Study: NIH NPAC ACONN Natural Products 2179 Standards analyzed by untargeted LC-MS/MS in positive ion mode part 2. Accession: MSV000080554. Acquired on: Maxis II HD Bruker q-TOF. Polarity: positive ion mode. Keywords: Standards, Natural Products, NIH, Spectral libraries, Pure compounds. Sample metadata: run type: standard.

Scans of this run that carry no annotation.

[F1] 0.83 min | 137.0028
70.978 [4], 71.008 [5], 72.941 [2], 74.010 [4], 76.996 [4], 77.990 [21], 78.993 [4], 83.008 [6],
86.002 [45], 86.062 [3], 86.992 [100], 87.992 [9], 90.000 [4], 95.009 [93], 96.000 [63], 97.007 [10],
99.007 [6], 102.953 [4], 104.013 [46], 105.006 [3], 107.989 [4], 109.986 [8], 116.006 [10], 116.997 [3],
120.967 [8], 122.971 [3], 125.012 [10]

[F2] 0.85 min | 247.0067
80.031 [3], 90.903 [10], 97.008 [3], 99.902 [3], 108.915 [12], 125.002 [26], 125.974 [4], 126.924 [4],
140.996 [28], 142.983 [4], 143.012 [51], 143.926 [3], 143.983 [53], 153.897 [19], 153.935 [3], 153.971 [4],
159.008 [100], 168.919 [39], 168.992 [38], 169.992 [3], 171.905 [34], 176.042 [3], 177.019 [7], 186.928 [41],
187.002 [86], 189.916 [12], 204.935 [5], 231.915 [3]

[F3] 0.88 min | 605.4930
137.924 [17], 152.947 [81], 155.937 [28], 168.959 [11], 170.914 [8], 170.937 [10], 170.958 [100], 171.959 [13],
172.948 [7], 173.945 [15], 188.967 [16], 247.937 [15], 256.963 [7], 320.911 [6], 321.925 [14], 489.484 [6],
536.483 [10], 545.490 [87], 545.989 [18], 546.489 [15], 546.994 [6], 565.965 [11], 566.480 [14], 566.977 [8],
574.501 [6], 575.490 [23], 575.975 [7], 576.495 [10]

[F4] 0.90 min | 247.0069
90.903 [7], 99.004 [5], 108.912 [3], 109.973 [7], 124.981 [4], 125.002 [21], 125.971 [8], 131.951 [2],
140.997 [42], 142.974 [8], 143.011 [59], 143.983 [38], 144.998 [5], 148.943 [3], 153.894 [21], 159.009 [92],
160.012 [6], 161.008 [5], 163.081 [3], 168.919 [23], 168.994 [24], 171.904 [30], 171.982 [8], 186.929 [53],
187.003 [100], 189.913 [4], 204.937 [5], 210.909 [4]

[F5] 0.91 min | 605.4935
123.991 [7], 137.923 [6], 150.952 [6], 152.948 [36], 153.949 [5], 153.990 [5], 155.934 [18], 170.958 [100],
171.956 [6], 172.954 [8], 173.949 [4], 186.973 [5], 188.969 [25], 247.936 [13], 299.940 [4], 321.929 [12],
480.473 [6], 489.481 [7], 536.481 [7], 536.984 [5], 544.992 [5], 545.490 [94], 545.994 [21], 546.490 [14],
565.960 [14], 566.490 [6], 575.491 [23], 575.989 [4]

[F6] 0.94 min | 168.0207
88.011 [19], 90.996 [21], 91.987 [19], 92.993 [15], 96.992 [7], 99.012 [8], 100.001 [100], 100.124 [8],
101.002 [72], 101.999 [88], 102.999 [26], 103.997 [11], 105.001 [10], 108.017 [79], 109.006 [34], 110.010 [27],
111.003 [18], 112.009 [7], 117.021 [11], 118.010 [7], 130.005 [18], 131.010 [10], 134.960 [12], 137.901 [8],
138.019 [81], 138.987 [24], 139.997 [11], 152.002 [9]

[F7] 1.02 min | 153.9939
78.998 [17], 79.017 [22], 88.965 [8], 95.110 [9], 97.008 [100], 99.004 [4], 101.012 [8], 102.930 [8],
106.907 [5], 106.990 [7], 108.972 [10], 108.993 [13], 110.012 [21], 118.019 [8], 120.932 [7], 123.974 [4],
132.913 [4], 132.948 [6], 133.019 [12], 135.927 [6], 138.941 [4], 138.999 [15], 140.008 [4], 141.020 [7],
141.985 [8], 142.018 [11], 143.012 [8]

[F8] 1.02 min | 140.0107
78.995 [32], 80.990 [12], 88.990 [18], 93.946 [15], 97.006 [100], 99.003 [43], 101.994 [16], 107.962 [13],
108.988 [8], 110.011 [64], 122.978 [43], 124.964 [22], 125.972 [51], 127.936 [8], 127.954 [22]

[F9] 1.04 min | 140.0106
78.995 [87], 80.962 [15], 80.994 [39], 88.990 [12], 90.990 [26], 92.985 [15], 93.984 [7], 96.968 [10],
97.006 [66], 99.004 [100], 101.994 [14], 102.057 [16], 104.960 [10], 106.956 [15], 110.008 [15], 115.021 [21],
117.015 [24], 117.988 [10], 118.021 [15], 119.016 [11], 124.968 [39], 125.002 [26], 125.973 [26], 126.982 [19],
127.956 [11], 137.025 [15]

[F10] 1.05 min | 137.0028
70.948 [8], 77.000 [4], 77.984 [48], 78.986 [8], 85.955 [3], 86.002 [28], 86.993 [80], 87.927 [3],
87.999 [24], 88.994 [4], 90.949 [13], 95.009 [100], 95.999 [87], 96.996 [10], 102.957 [7], 104.015 [52],
116.006 [31], 118.948 [3], 120.961 [3], 125.012 [11]

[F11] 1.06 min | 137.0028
76.996 [12], 77.962 [3], 77.987 [27], 86.003 [31], 86.993 [53], 87.929 [2], 87.998 [6], 88.081 [2],
95.009 [100], 96.000 [79], 97.997 [4], 102.953 [3], 103.860 [4], 104.016 [53], 104.047 [5], 104.111 [5],
105.005 [4], 107.002 [4], 115.018 [3], 116.007 [13], 118.942 [2], 120.967 [4], 121.971 [6], 125.011 [8]

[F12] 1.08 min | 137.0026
77.988 [40], 78.010 [4], 79.000 [3], 80.010 [2], 86.001 [40], 86.939 [6], 86.991 [46], 87.014 [5],
87.928 [7], 87.998 [6], 90.947 [7], 95.008 [100], 95.040 [4], 95.999 [73], 96.997 [4], 97.994 [4],
99.110 [4], 102.954 [4], 104.013 [29], 105.016 [6], 106.999 [3], 107.990 [4], 116.006 [8], 118.993 [4],
120.962 [3], 121.989 [3], 125.010 [12], 128.957 [3]

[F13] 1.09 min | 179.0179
79.020 [13], 79.990 [7], 80.990 [5], 87.005 [4], 89.994 [4], 97.008 [5], 99.003 [19], 101.003 [72],
108.018 [4], 110.010 [4], 124.970 [7], 127.005 [4], 134.959 [20], 137.950 [4], 140.011 [78], 142.977 [61],
143.014 [11], 143.983 [11], 144.969 [4], 144.997 [4], 150.935 [5], 152.965 [7], 156.975 [8], 158.981 [9],
159.006 [100], 160.988 [11], 174.988 [18], 175.986 [6]

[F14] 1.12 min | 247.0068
90.903 [14], 97.009 [7], 99.004 [5], 110.983 [3], 116.969 [3], 123.006 [5], 125.003 [19], 125.970 [7],
126.999 [3], 140.998 [16], 143.012 [41], 143.982 [16], 145.938 [3], 153.893 [31], 154.896 [4], 158.983 [4],
159.008 [100], 160.012 [4], 168.917 [19], 168.991 [29], 171.865 [3], 171.905 [25], 177.016 [3], 185.010 [3],
186.927 [35], 187.003 [72], 189.918 [4], 225.045 [3]

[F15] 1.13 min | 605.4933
132.995 [8], 150.952 [9], 152.948 [62], 155.934 [10], 168.968 [5], 170.959 [100], 171.952 [8], 173.945 [12],
188.968 [33], 228.913 [5], 235.015 [4], 246.903 [4], 246.927 [7], 247.937 [11], 430.850 [4], 436.444 [4],
527.476 [7], 536.990 [9], 544.989 [9], 545.412 [4], 545.487 [74], 545.989 [27], 546.483 [10], 557.015 [6],
565.956 [10], 566.987 [9], 575.490 [9], 576.489 [7]

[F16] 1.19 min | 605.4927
102.934 [4], 122.998 [4], 137.923 [7], 150.949 [9], 152.949 [44], 153.944 [8], 153.991 [5], 155.933 [22],
168.964 [10], 170.959 [100], 188.970 [12], 245.939 [7], 268.919 [4], 320.923 [4], 321.925 [8], 346.389 [5],
421.881 [4], 536.477 [7], 536.990 [4], 537.062 [4], 545.006 [4], 545.490 [55], 545.992 [29], 546.487 [8],
565.967 [10], 575.497 [25], 575.995 [7], 576.501 [6]

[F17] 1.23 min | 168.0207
71.881 [8], 83.968 [8], 84.951 [7], 86.017 [5], 90.993 [7], 92.990 [28], 100.001 [90], 100.993 [24],
101.998 [100], 108.018 [78], 109.008 [39], 110.013 [26], 111.004 [22], 116.913 [10], 117.025 [7], 119.016 [5],
120.981 [25], 131.008 [8], 134.918 [8], 135.173 [7], 137.012 [9], 138.019 [23], 140.002 [10], 149.951 [6],
151.939 [6], 151.999 [6], 153.994 [6], 155.025 [13]

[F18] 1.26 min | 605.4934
137.922 [22], 150.949 [4], 152.948 [60], 155.934 [16], 166.983 [5], 170.912 [4], 170.958 [100], 172.954 [6],
173.946 [4], 188.968 [20], 229.915 [4], 247.931 [13], 250.919 [5], 259.957 [5], 317.944 [5], 450.251 [5],
488.503 [5], 489.988 [5], 527.478 [6], 536.415 [7], 536.497 [5], 545.488 [72], 545.986 [27], 546.490 [11],
546.993 [8], 565.958 [12], 566.483 [9], 575.488 [21]

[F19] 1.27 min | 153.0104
78.995 [39], 79.021 [2], 90.980 [5], 97.007 [100], 101.014 [18], 105.000 [7], 105.965 [4], 106.975 [8],
108.990 [15], 109.990 [3], 110.019 [14], 114.005 [5], 118.016 [13], 118.928 [6], 120.989 [3], 122.969 [12],
123.008 [12], 123.977 [3], 124.933 [5], 125.040 [4], 125.990 [4], 127.005 [5], 134.918 [2], 139.005 [3],
140.981 [18], 141.017 [20], 141.987 [7], 142.998 [2]

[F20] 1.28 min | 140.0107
78.995 [100], 80.990 [52], 88.994 [21], 90.987 [15], 91.976 [8], 96.007 [18], 97.009 [97], 97.994 [23],
99.005 [81], 106.010 [17], 109.011 [14], 111.019 [14], 117.017 [12], 122.972 [21], 123.974 [14], 123.993 [11],
124.968 [30], 125.004 [11], 125.974 [37], 126.997 [12], 128.029 [10], 128.143 [18]

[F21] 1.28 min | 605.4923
137.923 [9], 152.949 [58], 154.942 [4], 155.936 [21], 166.030 [4], 168.962 [6], 170.958 [100], 171.951 [4],
173.957 [3], 188.967 [11], 268.931 [6], 299.919 [4], 321.936 [7], 342.925 [6], 348.983 [3], 453.956 [5],
489.482 [7], 536.476 [4], 544.430 [3], 544.492 [9], 545.492 [46], 545.982 [21], 546.484 [4], 563.969 [4],
565.971 [5], 566.498 [7], 566.724 [4], 575.488 [17]

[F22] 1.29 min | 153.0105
72.932 [9], 74.930 [5], 78.996 [49], 79.019 [13], 81.013 [5], 87.902 [8], 89.971 [7], 92.008 [6],
92.943 [6], 96.981 [6], 97.007 [100], 101.014 [24], 104.993 [9], 108.990 [5], 109.010 [12], 110.020 [23],
111.029 [7], 118.017 [6], 118.985 [5], 119.943 [8], 123.010 [18], 124.031 [6], 139.001 [12], 140.980 [33],
141.018 [45], 141.992 [14], 142.999 [10], 148.955 [4]

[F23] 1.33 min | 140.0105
76.940 [9], 76.961 [9], 78.967 [16], 78.997 [49], 79.982 [32], 87.993 [11], 97.009 [75], 99.003 [100],
106.966 [11], 106.991 [10], 109.979 [21], 110.010 [13], 116.998 [7], 118.018 [17], 119.013 [25], 120.979 [9],
124.967 [27], 125.003 [7], 125.951 [9], 125.975 [21], 136.965 [8]

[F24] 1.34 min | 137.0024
74.973 [2], 76.965 [3], 77.988 [18], 84.092 [5], 86.002 [48], 86.991 [57], 87.047 [4], 88.000 [4],
88.990 [2], 94.956 [3], 94.979 [3], 95.010 [100], 95.997 [59], 97.006 [9], 98.016 [3], 98.968 [4],
99.006 [4], 100.004 [3], 104.014 [53], 105.014 [4], 106.011 [4], 108.011 [7], 116.004 [5], 118.996 [8],
120.003 [3], 120.983 [3], 125.008 [8], 126.002 [3]

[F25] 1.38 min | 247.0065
82.004 [4], 87.906 [5], 90.988 [4], 97.006 [6], 108.914 [11], 125.003 [20], 140.996 [19], 141.019 [5],
141.994 [6], 143.012 [50], 143.080 [4], 143.984 [36], 153.896 [20], 159.008 [100], 160.007 [6], 161.019 [6],
168.919 [28], 168.964 [5], 168.991 [29], 171.902 [15], 173.901 [6], 182.026 [5], 185.007 [10], 186.929 [40],
187.003 [74], 188.930 [6], 189.915 [9], 236.986 [5]

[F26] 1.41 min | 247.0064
79.021 [4], 90.904 [12], 93.989 [4], 108.915 [10], 121.965 [4], 125.004 [18], 125.967 [7], 126.925 [5],
137.027 [9], 140.997 [25], 143.012 [63], 143.963 [5], 143.983 [34], 153.895 [26], 155.024 [4], 159.008 [90],
159.169 [4], 161.010 [11], 166.996 [6], 168.918 [35], 168.993 [30], 171.905 [45], 171.981 [7], 175.109 [4],
186.906 [11], 186.929 [55], 187.002 [100], 189.915 [25]

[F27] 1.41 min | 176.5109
76.998 [6], 77.987 [4], 79.019 [2], 86.002 [25], 86.993 [15], 95.009 [100], 96.003 [15], 97.003 [3],
104.014 [51], 105.014 [4], 107.000 [4], 108.996 [2], 116.007 [24], 117.004 [4], 118.000 [3], 125.011 [17],
137.004 [3], 146.008 [18]

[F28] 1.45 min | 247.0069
90.903 [20], 91.905 [4], 97.008 [5], 108.916 [11], 125.000 [36], 125.974 [5], 127.988 [5], 134.924 [4],
135.925 [4], 140.996 [24], 142.989 [7], 143.013 [32], 143.983 [45], 153.895 [12], 153.973 [4], 159.008 [100],
168.918 [32], 168.990 [33], 171.842 [6], 171.904 [43], 172.153 [4], 172.904 [4], 174.103 [4], 177.018 [4],
186.928 [50], 187.002 [72], 187.148 [4], 189.917 [13]

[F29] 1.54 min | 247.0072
79.024 [8], 90.904 [18], 108.915 [12], 109.975 [11], 124.999 [9], 125.017 [5], 125.971 [5], 126.925 [10],
140.995 [29], 141.024 [8], 143.013 [47], 143.985 [53], 146.915 [5], 153.895 [40], 159.008 [100], 168.918 [31],
168.993 [56], 169.997 [6], 171.904 [53], 172.913 [9], 178.020 [11], 186.894 [9], 186.929 [42], 187.002 [78],
189.917 [22], 204.939 [11], 205.038 [8], 232.039 [6]

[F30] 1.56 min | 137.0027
77.983 [11], 79.021 [6], 80.010 [6], 86.002 [4], 86.974 [14], 86.992 [41], 87.089 [6], 87.928 [8],
87.997 [14], 89.019 [7], 90.907 [6], 95.009 [100], 95.999 [86], 97.005 [20], 99.006 [7], 102.945 [3],
104.015 [57], 108.006 [5], 110.996 [6], 116.004 [15], 117.981 [4], 118.992 [4], 125.013 [13]

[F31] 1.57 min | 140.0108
78.993 [54], 81.009 [17], 81.994 [18], 88.990 [18], 90.990 [19], 96.989 [18], 97.008 [41], 99.003 [100],
106.990 [18], 108.968 [19], 110.009 [39], 116.969 [16], 118.014 [17], 119.015 [24], 124.965 [62], 125.000 [14],
127.937 [20]

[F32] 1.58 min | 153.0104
72.936 [5], 78.996 [37], 79.021 [3], 87.904 [3], 88.969 [3], 90.980 [5], 96.057 [3], 97.008 [100],
98.994 [3], 100.995 [3], 101.015 [4], 104.998 [8], 106.944 [3], 106.973 [3], 108.991 [16], 109.014 [6],
110.017 [8], 118.016 [14], 120.991 [8], 123.010 [16], 124.979 [3], 127.000 [3], 134.928 [5], 139.000 [10],
140.981 [12], 141.015 [11], 141.989 [12], 150.963 [4]

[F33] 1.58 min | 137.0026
77.986 [18], 78.012 [5], 78.984 [5], 86.003 [20], 86.991 [80], 87.996 [12], 90.030 [2], 95.010 [100],
95.966 [6], 95.999 [50], 96.056 [7], 96.977 [5], 104.015 [56], 107.992 [6], 116.006 [21], 120.958 [3],
125.008 [10], 125.954 [4]

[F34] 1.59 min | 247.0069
90.904 [5], 97.009 [5], 99.003 [4], 118.915 [3], 124.973 [7], 125.000 [23], 125.971 [12], 126.922 [6],
127.989 [5], 130.974 [3], 140.999 [11], 143.013 [47], 143.982 [31], 144.015 [4], 153.072 [4], 153.896 [18],
159.007 [100], 167.002 [3], 168.064 [3], 168.918 [16], 168.992 [32], 171.906 [24], 179.039 [3], 186.927 [32],
187.003 [82], 187.148 [3], 189.916 [12], 204.940 [9]

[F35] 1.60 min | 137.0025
69.985 [3], 74.978 [5], 76.997 [12], 77.987 [21], 78.984 [4], 79.021 [3], 80.011 [8], 86.002 [32],
86.992 [73], 87.927 [7], 87.993 [10], 88.996 [4], 95.009 [100], 95.999 [67], 97.002 [20], 98.997 [4],
102.004 [6], 104.014 [48], 106.008 [3], 107.993 [3], 108.011 [3], 108.922 [4], 116.006 [12], 116.993 [3],
117.911 [3], 118.001 [3], 118.946 [3], 125.013 [5]

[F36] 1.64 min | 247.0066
90.903 [12], 91.053 [4], 99.005 [7], 105.070 [4], 108.913 [8], 125.001 [19], 125.970 [7], 126.926 [8],
140.995 [14], 141.022 [4], 141.056 [6], 143.013 [46], 143.121 [3], 143.984 [35], 145.018 [3], 153.896 [22],
159.008 [100], 160.011 [5], 161.141 [4], 161.997 [4], 168.915 [22], 168.991 [16], 171.883 [3], 171.906 [40],
186.929 [66], 187.002 [81], 189.914 [13], 204.940 [6]

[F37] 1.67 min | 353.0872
81.015 [6], 87.043 [7], 97.031 [8], 100.074 [6], 136.956 [7], 139.077 [7], 172.033 [7], 180.001 [7],
185.045 [5], 189.043 [16], 199.941 [5], 200.927 [6], 207.042 [8], 214.973 [6], 215.042 [8], 233.034 [5],
241.967 [5], 249.041 [11], 258.050 [8], 268.067 [5], 274.914 [5], 275.049 [5], 275.925 [5], 281.037 [10],
282.057 [5], 293.040 [9], 339.301 [7], 353.087 [100]

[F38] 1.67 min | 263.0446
116.986 [9], 128.962 [6], 130.963 [9], 131.012 [6], 134.976 [6], 143.933 [13], 151.041 [13], 158.955 [44],
159.008 [7], 161.015 [11], 165.006 [8], 166.952 [7], 174.979 [7], 179.022 [13], 192.974 [10], 202.020 [7],
206.999 [12], 209.985 [29], 215.029 [8], 219.023 [9], 224.036 [15], 225.005 [10], 227.997 [54], 229.003 [18],
243.014 [14], 246.005 [100], 247.006 [16], 261.024 [35]

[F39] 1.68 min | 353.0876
79.020 [13], 83.976 [10], 93.073 [12], 97.025 [6], 134.022 [6], 135.929 [5], 136.916 [14], 137.012 [4],
139.076 [6], 142.938 [5], 154.930 [5], 166.939 [6], 171.094 [6], 174.178 [6], 178.085 [6], 188.061 [8],
191.032 [12], 193.046 [5], 198.061 [4], 207.051 [11], 214.027 [7], 219.172 [6], 231.038 [5], 232.048 [11],
234.058 [7], 246.001 [4], 274.942 [5], 353.084 [100]

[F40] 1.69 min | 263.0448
91.050 [6], 95.010 [8], 109.028 [7], 114.971 [13], 137.062 [6], 140.977 [7], 142.950 [12], 143.932 [16],
151.041 [29], 158.954 [52], 169.994 [8], 176.970 [14], 184.954 [7], 192.981 [11], 204.149 [8], 206.995 [8],
209.982 [22], 210.993 [34], 219.019 [9], 224.030 [8], 225.005 [11], 227.992 [59], 229.005 [28], 237.037 [18],
243.025 [16], 246.006 [100], 247.013 [7], 261.030 [50]

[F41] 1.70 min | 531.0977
151.041 [3], 232.013 [2], 237.012 [2], 247.039 [18], 248.042 [2], 249.034 [4], 265.049 [24], 266.053 [3],
291.027 [12], 294.016 [9], 309.038 [100], 310.044 [10], 453.080 [6], 471.094 [21], 472.099 [4], 531.094 [2]

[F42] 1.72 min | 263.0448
79.021 [18], 97.030 [9], 114.018 [9], 127.018 [8], 128.985 [8], 134.991 [13], 137.061 [8], 151.043 [20],
158.956 [19], 163.979 [11], 174.973 [12], 177.033 [7], 191.974 [7], 192.986 [11], 201.019 [8], 209.983 [37],
219.021 [15], 223.176 [8], 224.031 [7], 225.008 [22], 227.996 [52], 229.002 [11], 230.008 [8], 237.029 [7],
243.019 [8], 246.005 [100], 247.011 [14], 261.030 [59]

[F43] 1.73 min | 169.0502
78.100 [24], 78.997 [25], 79.014 [15], 80.003 [18], 81.034 [37], 90.902 [15], 90.945 [15], 92.993 [34],
96.025 [17], 100.001 [68], 101.003 [100], 101.977 [14], 101.996 [51], 102.996 [48], 108.017 [39], 108.987 [15],
109.015 [67], 109.995 [14], 110.011 [25], 111.004 [26], 112.005 [22], 114.958 [23], 118.021 [16], 139.019 [58],
140.989 [14], 143.981 [34], 151.040 [83], 169.054 [22]

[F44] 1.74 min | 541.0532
150.953 [26], 151.041 [24], 168.962 [15], 192.961 [9], 201.979 [8], 204.964 [9], 214.966 [8], 234.992 [10],
241.970 [13], 244.961 [8], 256.996 [47], 257.956 [9], 257.991 [9], 259.984 [28], 274.971 [8], 275.006 [66],
276.012 [13], 277.001 [8], 294.996 [44], 300.988 [25], 303.981 [11], 306.993 [9], 318.991 [100], 320.000 [10],
385.025 [21], 462.982 [8], 463.035 [61], 464.032 [8]

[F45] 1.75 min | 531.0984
157.053 [2], 159.005 [4], 221.018 [3], 232.023 [3], 247.041 [12], 248.044 [3], 249.034 [5], 265.048 [28],
266.053 [2], 276.011 [3], 291.028 [16], 294.017 [8], 309.038 [100], 310.039 [9], 311.030 [3], 453.084 [7],
471.091 [9]

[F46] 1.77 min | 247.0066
78.998 [5], 80.990 [4], 89.939 [5], 90.956 [5], 92.900 [5], 108.915 [11], 125.002 [29], 125.974 [4],
127.988 [4], 140.996 [21], 143.014 [56], 143.984 [31], 153.893 [24], 156.984 [5], 157.012 [8], 159.008 [100],
160.009 [5], 161.066 [5], 168.917 [19], 168.991 [30], 171.906 [25], 171.980 [8], 186.929 [49], 187.003 [78],
187.932 [5], 188.923 [4], 189.917 [19], 204.944 [6]

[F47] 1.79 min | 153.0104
76.962 [4], 78.995 [51], 79.019 [8], 88.991 [12], 90.979 [5], 92.997 [5], 97.009 [100], 99.853 [5],
101.015 [17], 104.992 [13], 105.045 [4], 105.965 [5], 108.991 [10], 110.022 [26], 115.018 [8], 118.016 [29],
123.009 [13], 125.003 [4], 132.016 [11], 138.952 [5], 138.967 [6], 139.004 [6], 140.980 [30], 141.014 [17],
141.989 [6], 142.024 [6], 142.961 [6], 142.993 [8]

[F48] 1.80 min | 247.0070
90.904 [16], 92.023 [3], 108.922 [4], 109.065 [4], 115.056 [5], 125.002 [25], 140.954 [3], 140.997 [13],
142.982 [4], 143.013 [65], 143.985 [24], 144.050 [7], 153.895 [20], 157.011 [4], 159.007 [100], 160.013 [6],
166.999 [4], 168.916 [37], 168.993 [36], 170.032 [4], 171.906 [46], 171.975 [6], 186.791 [3], 186.928 [66],
187.002 [60], 188.926 [3], 189.914 [8], 204.940 [18]

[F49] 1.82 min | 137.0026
77.989 [18], 78.032 [7], 80.876 [5], 81.001 [7], 86.006 [29], 86.978 [7], 86.992 [36], 87.087 [7],
87.927 [3], 94.954 [5], 95.008 [69], 95.110 [7], 95.999 [100], 97.003 [5], 99.004 [9], 102.948 [15],
104.014 [52], 107.943 [5], 107.992 [7], 108.009 [8], 109.989 [15], 116.007 [45]

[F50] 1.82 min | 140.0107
78.995 [45], 80.992 [31], 88.991 [42], 97.006 [73], 99.003 [100], 101.005 [16], 104.978 [8], 108.967 [11],
110.010 [13], 114.996 [12], 122.970 [8], 124.965 [41], 125.000 [15], 125.956 [10], 125.981 [15]

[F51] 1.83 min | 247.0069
79.021 [7], 90.902 [9], 91.053 [6], 97.006 [6], 99.005 [5], 108.916 [9], 109.979 [9], 125.001 [38],
125.974 [4], 127.992 [4], 140.999 [22], 141.028 [6], 143.012 [56], 143.983 [41], 146.051 [5], 153.895 [27],
155.889 [5], 159.008 [94], 168.918 [15], 168.991 [46], 171.905 [44], 171.980 [8], 177.017 [6], 186.928 [54],
187.003 [100], 187.057 [4], 189.915 [10], 247.007 [4]
